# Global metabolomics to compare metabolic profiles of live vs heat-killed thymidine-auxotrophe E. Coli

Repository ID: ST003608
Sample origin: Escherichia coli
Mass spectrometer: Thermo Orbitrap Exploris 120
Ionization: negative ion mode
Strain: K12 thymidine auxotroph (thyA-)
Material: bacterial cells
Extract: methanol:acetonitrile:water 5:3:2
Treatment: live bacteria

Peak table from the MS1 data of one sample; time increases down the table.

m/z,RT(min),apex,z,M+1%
509.386,2.98,4.6e5,-,-
564.250,2.98,1.1e5,-,-
305.216,2.98,1.0e5,-,-
708.581,2.98,8.8e4,-,-
718.314,2.99,2.8e5,-,-
162.866,2.99,1.5e5,-,-
157.863,2.99,1.5e5,-,-
449.294,2.99,1.3e5,-,-
343.041,2.99,1.2e5,-,-
338.237,2.99,1.1e5,-,-
94.981,2.99,1.1e5,-,-
180.034,2.99,8.9e4,-,-
419.169,2.99,7.3e4,-,-
755.546,2.99,1.1e5,-,-
309.174,2.99,8.2e4,-,-
611.384,2.99,7.4e4,-,-
128.035,3.00,8.6e4,-,-
740.516,3.00,8.4e4,-,-
83.025,3.00,5.2e5,-,-
697.270,3.00,5.2e5,-,-
581.434,3.00,3.4e5,-,-
365.291,3.00,1.9e5,-,-
402.142,3.00,1.8e5,-,-
82.972,3.00,9.2e4,-,-
617.482,3.00,1.6e5,-,-
91.816,3.00,1.2e5,-,-
597.447,3.00,1.2e5,-,-
277.068,3.00,1.0e5,-,-
275.059,3.00,1.0e5,-,-
345.174,3.00,1.0e5,-,-
723.578,3.00,9.5e4,-,-
457.275,3.00,9.5e4,-,-
396.296,3.00,8.5e4,-,-
77.142,3.01,2.6e5,-,-
733.434,3.01,2.6e5,-,-
726.588,3.01,1.6e5,-,-
65.014,3.01,1.3e5,-,-
288.073,3.01,9.2e4,-,-
680.478,3.01,8.5e4,-,-
665.485,3.01,7.5e4,-,-
831.576,3.01,7.4e4,-,-
156.866,3.01,6.6e4,-,-
123.902,3.01,6.3e5,-,-
337.018,3.01,1.8e5,-,-
160.911,3.01,1.1e5,-,-
687.480,3.01,8.2e4,-,-
720.435,3.02,1.8e5,-,-
796.587,3.02,1.3e5,-,-
547.422,3.02,8.6e4,-,-
489.265,3.02,8.3e4,-,-
273.075,3.02,3.6e5,-,-
582.438,3.02,1.6e5,-,-
698.274,3.02,1.4e5,-,-
729.599,3.02,1.3e5,-,-
761.533,3.02,1.2e5,-,-
723.619,3.02,1.1e5,-,-
719.318,3.02,1.1e5,-,-
355.029,3.02,1.1e5,-,-
694.547,3.02,1.0e5,-,-
546.240,3.02,9.0e4,-,-
114.949,3.02,6.2e4,-,-
365.250,3.03,6.4e5,-,-
291.210,3.03,3.6e5,-,-
365.284,3.03,3.1e5,-,-
729.626,3.03,2.2e5,1,61
793.401,3.03,1.2e5,-,-
734.436,3.03,1.2e5,-,-
65.059,3.03,9.4e4,-,-
720.490,3.03,7.9e4,-,-
119.024,3.03,6.8e4,-,-
897.814,3.03,6.8e4,-,-
753.647,3.03,1.4e5,-,-
666.318,3.03,1.2e5,-,-
248.582,3.03,1.0e5,-,-
798.593,3.03,8.3e4,-,-
365.231,3.03,8.0e4,-,-
293.207,3.04,1.7e5,-,-
126.905,3.04,1.0e5,-,-
495.318,3.04,9.2e4,-,-
307.194,3.04,8.5e4,-,-
77.363,3.04,6.0e4,-,-
509.384,3.04,4.5e5,-,-
433.167,3.04,3.3e5,-,-
664.483,3.04,3.0e5,-,-
473.270,3.04,1.3e5,-,-
835.582,3.04,1.2e5,-,-
91.816,3.04,1.1e5,-,-
439.284,3.04,1.1e5,-,-
551.130,3.04,8.7e4,-,-
457.275,3.04,8.6e4,-,-
343.177,3.05,2.7e5,-,-
417.172,3.05,2.3e5,-,-
716.523,3.05,2.2e5,-,-
157.863,3.05,1.7e5,-,-
299.045,3.05,1.1e5,-,-
277.058,3.05,1.0e5,-,-
725.585,3.05,9.6e4,-,-
348.093,3.05,8.7e4,-,-
366.252,3.05,8.7e4,-,-
134.897,3.05,2.6e5,-,-
